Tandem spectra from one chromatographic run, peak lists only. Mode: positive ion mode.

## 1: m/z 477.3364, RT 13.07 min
117.0546,8
134.9970,8
172.1119,7
195.0605,7
218.1009,7
233.1199,8
236.0553,7
274.1338,7
310.3145,7
321.8486,8
393.2796,9
433.3132,7
433.3599,9
436.9801,8
437.1132,7
439.3141,7
474.1024,7
474.4037,15
475.0958,16
475.3240,44
475.4427,8
477.3322,100

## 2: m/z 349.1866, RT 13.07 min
142.0706,4
156.1770,7
167.9897,6
184.0715,6
201.9751,6
308.9488,6
311.2442,6
316.2640,7
323.1460,6
347.1668,6
347.1928,4
347.2802,8
347.3523,7
349.1832,100

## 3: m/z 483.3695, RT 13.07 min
130.9808,6
135.0040,6
158.9925,5
172.1108,4
196.0931,5
207.1727,5
209.0762,5
226.2134,5
227.2293,5
232.1152,5
240.2722,6
275.1364,5
331.1659,6
406.0707,6
446.2880,4
463.3297,6
480.3505,13
480.5439,5
481.3596,8
481.4531,8
481.5354,5
483.3636,100

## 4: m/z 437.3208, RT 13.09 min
116.1070,15
181.0274,15
184.8903,12
201.1275,10
213.1651,11
217.1028,11
239.9639,11
242.2878,14
266.0068,10
271.0387,11
310.3083,13
311.3111,13
329.2385,12
332.2933,12
335.2639,14
363.1812,11
369.1525,13
378.9287,15
421.3430,17
435.3237,12
435.4589,16
437.3158,100

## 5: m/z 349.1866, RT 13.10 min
173.0782,6
184.0752,24
206.1914,6
217.9570,4
223.1350,6
262.9547,7
264.2730,7
264.9561,6
265.2672,8
290.2565,7
303.1347,6
345.0861,3
347.1744,6
347.2003,6
347.2486,4
347.2915,6
349.1836,100

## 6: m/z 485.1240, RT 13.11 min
116.0510,26
129.9829,10
135.1105,10
150.1263,21
172.1174,17
173.1202,10
174.1114,10
186.1301,18
199.1090,9
200.1973,9
213.1593,9
226.2196,10
226.9595,10
287.0478,9
318.0576,10
336.9350,10
424.3223,11
443.3355,10
445.3120,12
447.3671,9
483.3580,41
485.1223,100

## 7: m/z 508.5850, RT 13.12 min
94.0785,7
116.0727,7
120.0493,6
121.8770,6
150.1277,8
155.1714,7
172.1153,6
173.0850,5
174.1098,8
175.0818,7
241.0380,6
355.1853,6
363.3255,6
449.3308,6
450.2720,6
461.3658,6
465.3885,6
471.1118,5
491.1653,5
505.6536,7
507.0667,6
508.5816,100

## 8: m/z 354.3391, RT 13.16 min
111.0614,6
115.0565,5
158.9640,7
184.0753,14
226.9504,7
238.9999,6
239.2307,6
256.2722,5
264.2643,11
267.2611,5
288.9254,5
293.2683,5
310.3111,6
313.2876,5
313.3193,6
331.3061,5
332.3084,7
343.2769,5
343.7897,7
349.3061,5
352.3552,7
354.3356,100

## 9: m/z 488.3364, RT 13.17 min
120.9625,4
158.9650,7
168.9998,4
172.1206,10
184.8849,5
226.9504,8
303.1659,3
349.1834,4
350.1808,4
401.3204,4
402.7969,3
421.8936,4
423.8631,4
425.1548,4
445.3476,7
449.3728,4
471.2802,4
482.0207,4
486.2156,3
486.4351,4
486.5034,7
488.3303,100

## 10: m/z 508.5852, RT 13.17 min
105.0726,6
116.0534,8
150.1333,8
197.1844,6
205.0926,6
256.3018,11
270.3133,14
292.3522,6
324.3421,6
374.1978,7
441.3301,7
442.2964,6
465.3181,11
465.3557,7
491.1910,10
492.1852,8
494.1873,7
505.8145,8
506.3837,6
506.4740,14
506.5577,9
508.5837,100

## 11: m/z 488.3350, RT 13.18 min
186.1319,7
205.1156,8
206.1058,6
216.9212,8
226.9557,8
277.2071,6
283.9643,7
338.2881,7
340.2750,6
362.1247,7
395.7506,6
420.8915,8
422.4347,6
431.3451,9
447.2872,6
467.3485,7
475.3548,6
485.4747,6
486.3799,8
486.4112,12
486.4976,6
488.3322,100

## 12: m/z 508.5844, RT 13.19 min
109.0987,5
135.0851,5
172.1200,10
188.1465,4
223.1351,5
229.0150,6
242.9420,6
244.9750,5
254.2914,7
255.1267,5
256.2947,8
259.0741,6
282.3116,9
338.2222,6
381.3130,5
395.3311,6
465.3586,5
491.1854,7
493.1909,13
505.4472,6
506.3719,6
508.5805,100

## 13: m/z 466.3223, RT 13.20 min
161.1278,7
242.2915,7
359.2017,18
361.1981,9
361.2423,7
362.1958,6
386.3098,7
401.2531,7
419.2340,7
422.9790,7
425.2947,7
425.3399,11
427.3045,7
448.2560,7
449.3437,7
451.4048,7
463.3479,13
464.2570,8
464.3607,9
464.4230,12
464.5177,7
466.3190,100

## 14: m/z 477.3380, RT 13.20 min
134.9999,15
158.9626,10
185.0745,12
210.0935,10
239.1663,11
268.0298,11
270.9727,12
271.9801,11
275.8999,11
313.2195,11
433.2030,12
435.3378,11
435.3929,11
437.2969,11
437.9838,11
444.2997,12
460.3322,12
475.1031,13
475.3228,40
475.4161,18
475.4857,11
477.3335,100

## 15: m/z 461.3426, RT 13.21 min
135.0033,15
150.1261,13
158.9663,12
190.1666,12
208.9125,11
218.9220,12
226.9507,15
265.9648,12
292.0974,12
292.2062,10
299.1662,10
359.2070,22
360.1991,18
393.2136,11
393.3117,10
415.2988,12
419.3159,10
422.1035,11
458.4554,11
459.3240,31
459.3909,12
461.3393,100

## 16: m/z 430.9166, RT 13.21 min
90.9738,11
98.9843,12
135.0091,10
137.0933,13
158.9636,40
172.0040,12
179.0648,9
184.0768,13
184.1146,12
226.9519,100
227.9592,13
237.2404,13
243.1965,10
297.3074,9
307.1747,14
318.8569,9
322.8638,9
328.1167,10
361.8250,14
362.9308,14
393.2959,19
429.3325,39

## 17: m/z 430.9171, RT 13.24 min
129.9875,9
158.1056,11
158.9640,9
166.0917,9
166.9854,8
180.0000,10
180.9955,8
198.9976,9
199.9776,8
212.9300,8
216.9887,10
226.9514,52
229.9980,8
262.0844,10
263.0672,8
294.9376,14
330.1350,8
391.2857,9
393.2964,100
428.2508,20
429.2492,12
429.3065,14

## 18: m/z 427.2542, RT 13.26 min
164.9855,14
179.0011,45
180.9808,18
182.9813,4
194.9958,20
196.9753,16
197.0098,14
197.9696,5
198.9904,10
210.9920,12
213.0075,13
214.0028,5
214.9884,6
216.9849,7
226.9510,6
229.0016,14
230.9967,6
265.0738,5
279.0862,4
295.0773,5
360.3215,16
427.2510,100

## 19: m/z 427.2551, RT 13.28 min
109.1014,8
164.9870,21
166.9828,7
179.0013,23
179.9993,11
180.9793,17
194.9956,23
195.9955,7
196.9772,14
197.0121,22
198.0143,6
198.9867,13
210.9908,8
213.0055,8
214.0059,8
214.9859,10
228.9999,15
265.0775,12
281.0695,5
360.3301,10
424.3853,5
427.2516,100

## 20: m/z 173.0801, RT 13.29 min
134.0946,18
135.1077,10
144.0850,15
147.0862,7
158.0930,15
159.0905,7
173.0778,100

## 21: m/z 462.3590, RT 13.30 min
158.9650,3
166.0879,6
200.9539,4
210.0414,2
255.2315,3
257.9348,3
265.9678,2
270.9864,2
281.1774,3
287.9588,3
291.0810,3
339.3503,3
377.1526,2
393.2923,2
394.2236,3
420.0245,2
425.2861,2
459.3309,4
459.3784,2
460.3246,4
460.3991,8
462.3535,100

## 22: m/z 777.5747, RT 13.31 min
150.1248,7
151.1372,9
158.9650,16
189.1331,6
217.0178,7
226.9539,7
440.8913,6
475.3901,8
506.3339,13
558.5782,7
685.3746,6
734.5969,6
773.3790,9
773.5770,12
773.6447,7
774.5536,7
774.6248,7
775.5073,6
775.5538,8
775.6233,9
775.9523,6
777.5671,100

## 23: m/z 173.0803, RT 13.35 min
109.0967,12
134.1061,6
135.1059,8
138.9803,8
145.0850,8
157.1112,10
160.0912,7
160.1108,9
173.0795,100

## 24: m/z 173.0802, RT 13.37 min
130.0669,6
134.0923,7
135.1009,11
159.0901,5
159.1000,4
159.1069,8
173.0778,100

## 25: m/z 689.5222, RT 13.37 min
135.0042,8
150.1241,15
151.1789,9
184.0701,8
185.0799,9
200.1157,9
214.1194,9
226.9496,9
302.9098,9
321.1924,9
363.3067,8
383.3349,9
415.2734,11
416.2824,8
428.8935,8
685.4064,9
685.4575,8
686.4344,22
686.5251,8
687.4395,12
687.6487,15
689.5181,100

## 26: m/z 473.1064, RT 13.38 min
116.0548,24
128.1448,9
135.0042,21
149.0575,9
167.9968,10
172.1152,25
173.1218,7
200.9523,8
208.1366,7
226.9477,7
254.0598,9
282.2833,8
306.8539,7
426.3954,8
430.2671,8
435.3264,10
455.3117,7
471.1022,100
471.2433,20
471.3429,11
471.4724,11
473.0995,54

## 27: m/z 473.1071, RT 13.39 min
116.0520,20
118.0506,9
120.0297,7
135.0034,23
172.1149,64
174.1140,10
200.9487,18
213.1622,8
271.9751,8
286.0318,7
310.3077,8
336.9292,8
342.2086,9
361.2080,7
395.0698,8
428.3947,7
429.3101,10
432.9998,7
470.3861,11
470.4760,17
471.1076,100
471.4602,9

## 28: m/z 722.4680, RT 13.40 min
150.1317,21
173.0862,13
217.1088,11
229.2077,11
247.9273,11
256.2659,11
315.0006,11
351.2058,11
393.2996,12
445.2690,13
507.3226,28
533.3384,37
545.3976,13
571.3882,12
572.3257,14
577.5510,18
578.5457,11
639.5522,11
659.4642,12
685.4365,18
719.8153,19
722.4632,100

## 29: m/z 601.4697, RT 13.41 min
119.0831,3
150.1271,6
190.9219,3
196.0682,3
218.1040,3
222.9122,4
230.1608,3
269.2267,3
270.9846,4
298.3113,4
299.2664,3
359.1835,3
370.1436,3
394.8918,3
399.1109,3
406.2675,3
461.3274,3
462.8781,3
535.3633,3
599.3877,3
599.4786,6
601.4617,100

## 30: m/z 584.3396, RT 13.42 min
150.1266,12
156.1398,15
172.1144,8
175.0344,5
200.9498,5
226.9534,6
244.9780,7
268.0777,9
282.2803,6
284.2946,17
285.2981,6
287.2063,5
341.2584,9
384.1183,5
395.2151,14
455.1791,10
536.5750,5
581.4124,11
582.4031,7
582.4572,5
582.5825,12
584.3320,100

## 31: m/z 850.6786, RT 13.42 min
136.1151,7
146.9812,7
150.1284,6
172.1135,7
184.0707,10
190.1390,7
282.2798,15
310.9145,7
329.2458,6
374.8334,6
382.9257,6
388.8563,7
466.5292,7
480.8332,6
684.6382,7
685.6535,12
716.8110,8
796.7596,6
847.5352,8
847.6564,7
848.5837,6
850.6727,100

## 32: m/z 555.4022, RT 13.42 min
146.0982,19
150.1256,26
151.1352,17
158.9625,20
216.9299,18
226.9535,28
256.2632,17
265.9625,18
285.9294,17
294.9408,16
328.3256,16
352.8993,18
353.9000,17
383.2916,25
420.8872,21
552.4638,24
553.3462,30
553.5424,19
553.5834,21
553.6352,17
553.8753,20
555.3951,100

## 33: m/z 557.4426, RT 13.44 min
96.0444,3
150.1274,3
162.1374,2
200.9512,2
204.0880,3
218.9191,4
244.0850,2
261.1316,3
280.2574,2
282.2841,4
284.8404,2
284.9120,3
313.3021,2
316.1654,2
335.3116,2
336.9243,2
352.9025,3
383.2870,3
555.2584,3
555.4001,10
555.4803,3
557.4384,100

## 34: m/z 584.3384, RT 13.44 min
116.0505,13
156.1396,29
156.9915,14
172.1134,24
184.8851,18
241.2700,13
261.1380,13
268.0774,16
282.2773,23
283.2635,21
284.2960,53
285.3042,30
341.2588,16
363.2479,39
364.2428,12
395.2228,13
455.1821,34
518.5386,13
581.4033,17
582.4023,45
582.5207,14
584.3340,100

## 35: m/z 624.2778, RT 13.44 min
147.9492,4
150.1260,11
173.0792,4
259.1287,4
267.9399,6
301.2116,4
318.1928,4
333.9435,7
351.9585,10
393.9721,6
415.9706,6
457.9996,4
475.9858,5
477.9945,7
479.0034,6
540.0038,15
540.9996,5
558.0044,8
573.3742,5
621.9296,6
622.0297,100
622.5975,7

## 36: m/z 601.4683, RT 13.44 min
150.1316,45
151.1335,24
174.0906,14
184.8905,13
199.1176,12
200.9472,12
226.9516,12
273.2617,12
279.2189,12
298.3142,15
317.2847,12
465.3760,22
543.1834,14
553.3981,12
557.5069,14
559.5576,14
598.5408,13
598.6219,14
599.4210,17
599.4764,14
599.5278,15
601.4621,100

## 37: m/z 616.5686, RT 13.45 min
134.9996,12
150.1292,20
173.0795,20
174.0827,13
200.9556,11
228.0494,12
255.2254,11
264.2766,11
270.9702,14
311.3114,11
315.0517,19
329.3256,11
420.8698,11
549.0061,13
560.1603,11
582.3947,11
593.4377,11
613.4332,12
613.5667,11
614.4390,14
614.5542,18
616.5669,100

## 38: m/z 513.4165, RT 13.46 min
90.9794,2
158.9651,2
225.1463,2
235.1574,2
243.1716,2
255.2952,3
256.2665,2
283.2586,6
290.1414,2
293.2105,2
302.2035,2
309.0050,2
311.0023,2
470.3304,2
471.1120,2
475.3222,4
499.4612,2
510.4200,2
510.5545,4
510.5905,3
511.5613,4
513.4126,100

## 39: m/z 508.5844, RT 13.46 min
107.0855,4
134.0969,4
156.1423,4
180.1663,4
184.8931,5
189.1743,5
196.2076,4
212.2364,4
237.9704,4
256.2959,5
268.2969,6
270.3102,4
282.3267,4
298.2449,4
318.1252,6
326.2842,4
469.3383,5
491.3374,4
504.5668,5
506.3834,7
506.4664,10
508.5807,100

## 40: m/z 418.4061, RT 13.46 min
149.0186,9
150.0358,18
150.1309,15
163.9084,12
173.0757,13
184.0707,15
188.0428,9
216.9231,20
226.9536,7
264.2765,8
268.9623,8
295.2451,8
349.1785,17
363.2270,7
376.1795,13
377.3538,17
379.3009,10
415.0797,7
416.3173,15
416.3457,14
416.4229,8
418.4014,100

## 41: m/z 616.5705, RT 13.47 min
121.0895,15
150.1266,36
174.0796,15
176.0971,14
189.1415,12
200.9527,14
238.9723,13
240.1891,12
247.0883,12
299.1598,13
310.3078,26
330.2036,16
347.2228,14
454.4033,16
557.1871,15
576.4230,17
582.3871,16
613.4573,14
614.4435,28
614.5059,25
614.5612,19
616.5645,100

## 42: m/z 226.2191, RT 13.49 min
97.1043,13
98.9644,9
109.1028,10
116.9750,9
126.9692,11
140.9534,10
140.9981,6
143.9603,8
158.9678,9
161.9700,10
165.1694,12
166.1556,12
167.0701,9
170.1505,8
182.1941,11
184.2009,8
185.2097,12
200.9695,7
224.1201,5
224.1439,12
224.2035,13
226.2165,100

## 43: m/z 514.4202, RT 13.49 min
136.1093,17
158.9636,19
200.9526,36
226.9511,32
243.9449,28
254.2944,14
256.2636,34
267.2221,15
274.2789,14
283.2610,23
358.4031,15
436.8055,14
475.3151,26
477.3286,31
495.3331,14
511.6059,19
512.2624,15
512.3385,15
512.3809,23
512.4393,20
512.5016,100
514.4199,73

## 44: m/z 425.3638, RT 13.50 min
123.0422,3
136.0051,3
139.0343,3
159.1183,3
172.1164,3
184.8933,3
185.0963,3
215.1751,2
218.9192,4
229.0032,2
289.9010,3
300.3040,3
311.1536,2
318.9887,2
341.2672,3
378.8092,2
383.3274,3
385.3367,3
405.2618,2
406.3483,2
422.6642,2
425.3606,100

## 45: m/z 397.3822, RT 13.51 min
134.9994,18
156.1673,14
184.0719,13
184.1687,100
185.1734,13
186.1827,37
212.1555,12
212.2023,76
213.2044,38
214.2167,32
226.2181,13
226.9478,16
227.1817,15
237.0107,13
254.2631,12
259.1384,12
284.2946,13
311.9651,12
340.3525,32
341.3753,15
379.3124,15
397.3773,93

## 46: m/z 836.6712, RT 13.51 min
147.9930,14
150.1302,13
173.0802,26
184.0771,21
226.9516,29
261.1414,12
394.8884,12
422.3206,12
431.8334,13
441.3016,16
464.9084,12
652.6031,58
653.6061,30
654.6049,17
766.5436,17
776.5747,17
776.6010,14
777.5883,18
833.6141,22
834.5613,16
834.6411,31
836.6603,100

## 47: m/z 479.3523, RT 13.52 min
168.9975,24
243.1315,11
256.2659,26
284.1692,13
298.9261,11
303.1941,12
343.0600,12
356.3345,14
390.3063,12
393.2765,11
437.8051,11
439.1394,11
440.6831,13
441.2963,58
442.2882,25
452.4036,12
476.3254,12
476.3997,18
477.2822,15
477.3323,59
477.4143,11
479.3506,100

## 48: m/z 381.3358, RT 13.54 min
130.0784,8
152.0539,6
158.9703,19
161.0269,14
172.1138,7
174.0749,13
185.1288,14
187.1135,10
203.1396,14
217.2000,14
240.0691,12
269.3055,9
315.9993,11
323.1467,12
351.1951,10
362.9164,14
364.6549,8
366.3763,22
367.3639,9
379.2238,11
379.3013,14
381.3326,100

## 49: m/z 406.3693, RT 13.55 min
124.9967,7
135.0030,16
143.0831,7
149.1401,7
158.9676,8
184.0738,19
190.1254,8
202.9891,8
227.1815,7
242.2043,7
264.2673,13
265.2753,8
270.9797,9
283.2370,9
293.1629,10
327.1620,8
365.8983,8
367.2357,8
370.3046,10
404.3396,8
404.4245,7
406.3639,100

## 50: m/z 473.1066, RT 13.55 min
116.0521,22
150.1261,4
167.9898,7
169.1377,4
172.1166,22
173.1140,7
174.1062,4
200.9443,6
208.0791,4
226.9536,4
270.9735,13
286.0416,6
287.0281,4
288.0266,7
336.9227,5
406.3679,4
430.3185,4
432.3106,4
470.2873,4
471.1039,81
471.3306,4
473.1036,100

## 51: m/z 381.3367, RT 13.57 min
131.9690,7
137.0117,6
137.1329,6
184.0768,16
193.1946,9
256.1960,9
265.2869,10
296.3267,11
303.2319,12
305.3148,10
306.3206,10
312.8371,6
320.3405,9
337.0484,10
343.1408,5
349.1342,6
366.3705,10
367.3578,6
379.0142,5
379.2195,12
379.3069,10
381.3333,100

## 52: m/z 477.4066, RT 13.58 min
116.1113,2
135.0054,3
152.1396,3
169.1308,2
200.1973,2
201.1445,2
202.9522,2
206.8922,2
228.2265,2
256.2675,2
270.9752,3
275.9030,2
282.2824,7
299.9933,2
326.9064,3
429.3698,2
474.1621,3
475.1005,6
475.3174,3
475.3868,10
475.7626,3
477.4019,100

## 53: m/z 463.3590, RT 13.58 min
135.0023,3
149.0210,3
163.1068,2
167.9986,3
193.0950,2
214.2504,2
242.2878,6
270.9826,2
275.1729,2
296.2912,2
314.1866,2
363.9289,2
387.3625,2
418.3052,3
419.3293,2
442.8074,2
444.3247,2
444.8083,3
460.2850,3
461.1906,3
461.3409,10
463.3550,100

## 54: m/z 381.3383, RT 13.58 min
107.9666,5
158.9675,15
160.1214,6
175.9572,7
177.0597,8
184.0713,8
242.8520,4
243.1747,6
243.9387,5
253.8789,6
265.9582,5
296.3335,6
314.9985,7
343.2365,6
350.1921,7
350.3373,4
367.3386,7
367.3653,5
379.1914,7
379.2973,7
379.3375,9
381.3327,100

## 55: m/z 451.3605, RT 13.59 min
169.9818,23
174.1088,22
174.1823,25
213.1652,29
226.9475,23
227.9650,42
256.9131,33
283.2068,37
328.3220,27
334.7868,22
376.2913,26
381.2918,35
390.3451,22
408.3440,23
411.2205,36
411.3416,23
432.3954,25
435.2266,35
448.3775,46
449.2843,61
449.3407,100
449.3762,72

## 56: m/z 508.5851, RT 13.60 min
150.1259,3
219.0957,3
254.3168,3
256.2649,5
256.3043,3
270.3192,4
274.2693,3
283.2613,3
307.0107,3
355.9623,3
375.3116,3
375.3463,4
375.9441,4
441.2931,22
442.3003,6
464.3524,4
501.5673,4
505.4167,3
506.3509,6
506.4647,5
506.5717,4
508.5817,100

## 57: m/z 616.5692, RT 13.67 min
109.0530,3
135.1012,3
136.1128,6
150.1253,13
173.0769,6
199.1371,4
203.0940,3
310.3019,5
316.2785,3
396.2575,3
433.8824,3
441.2949,4
532.2918,3
535.0043,3
574.5038,3
581.3741,3
595.4073,3
613.4614,3
613.5748,3
614.4456,4
614.5593,7
616.5642,100

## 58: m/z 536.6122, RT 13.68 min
116.1028,19
131.0151,19
150.1334,15
152.1298,16
174.0091,18
177.0491,16
212.2335,18
219.9212,19
220.0688,18
226.9476,14
254.0693,15
256.2644,15
264.2775,17
265.9712,14
282.2830,49
309.2744,17
328.3185,18
332.9504,15
493.3370,17
520.4570,16
534.4936,28
536.6107,100

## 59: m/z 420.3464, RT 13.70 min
101.0442,6
105.0685,7
116.0535,6
121.0304,6
127.1475,8
145.0993,6
149.0241,49
150.0290,9
151.9727,8
166.1634,6
167.0393,12
172.1136,6
216.9206,14
225.1403,10
226.9554,15
270.9832,8
307.2373,8
336.9825,7
352.8936,7
418.2483,7
418.2971,8
420.3443,100

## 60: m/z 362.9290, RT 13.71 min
130.1214,8
142.1300,11
144.1372,8
150.1285,9
158.9664,48
160.9661,11
162.0664,9
192.1835,8
226.9524,60
227.9560,8
228.2386,10
228.9577,7
230.0612,7
243.9325,12
284.1314,5
284.2964,100
296.8956,8
303.2943,10
360.2518,9
361.1687,9
361.2194,18
361.3329,13

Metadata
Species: Streptococcus mutans
Mass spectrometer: maXis
Sample: material: biofilm extract
Study: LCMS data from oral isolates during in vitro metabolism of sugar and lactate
